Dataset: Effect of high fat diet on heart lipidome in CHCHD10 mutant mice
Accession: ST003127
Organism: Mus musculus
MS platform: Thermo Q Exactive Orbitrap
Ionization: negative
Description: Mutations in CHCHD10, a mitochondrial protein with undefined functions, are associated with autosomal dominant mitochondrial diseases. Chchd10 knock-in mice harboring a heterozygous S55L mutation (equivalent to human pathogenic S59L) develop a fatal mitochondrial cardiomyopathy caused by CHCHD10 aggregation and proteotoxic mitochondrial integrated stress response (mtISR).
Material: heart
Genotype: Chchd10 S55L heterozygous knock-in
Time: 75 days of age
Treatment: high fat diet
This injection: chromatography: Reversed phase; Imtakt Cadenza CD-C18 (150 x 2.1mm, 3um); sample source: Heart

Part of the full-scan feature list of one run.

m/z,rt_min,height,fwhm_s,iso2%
1546.084,16.93,2.7e6,8,52
802.561,16.95,2.4e8,11,13
834.566,16.95,1.4e7,10,16
1560.122,16.95,6.3e6,9,45
742.538,16.95,2.4e6,10,13
792.532,16.95,2.0e6,13,32
200.642,16.95,6.8e5,10,-
870.548,16.97,3.5e6,14,17
819.551,16.97,2.0e6,20,17
1568.090,17.01,1.2e6,9,49
861.550,17.03,4.8e7,13,16
1505.079,17.03,1.1e6,8,46
721.503,17.03,1.1e6,13,-
810.529,17.05,3.5e7,15,14
1586.137,17.05,2.8e6,9,52
828.576,17.07,1.0e8,13,14
747.519,17.07,5.9e7,13,11
813.539,17.07,1.0e6,15,-
1531.094,17.07,7.2e5,11,72
865.581,17.07,7.1e5,11,-
1594.105,17.07,6.3e5,10,42
929.537,17.07,6.2e5,14,-
769.555,17.07,6.1e5,7,-
860.581,17.09,1.6e6,11,-
768.554,17.13,1.1e6,11,-
864.573,17.13,9.2e5,6,-
818.548,17.13,8.7e5,14,-
836.544,17.14,8.6e6,14,16
896.564,17.14,2.3e6,13,15
814.540,17.14,1.8e6,11,16
845.567,17.14,1.1e6,13,19
824.545,17.14,7.6e5,12,-
815.505,17.16,6.6e5,15,-
749.581,17.24,5.2e6,10,13
797.534,17.24,1.9e6,9,14
722.514,17.26,6.2e5,9,-
806.496,17.28,2.0e6,9,-
738.508,17.30,5.7e7,10,12
836.581,17.30,7.6e6,10,15
818.534,17.30,1.0e6,9,-
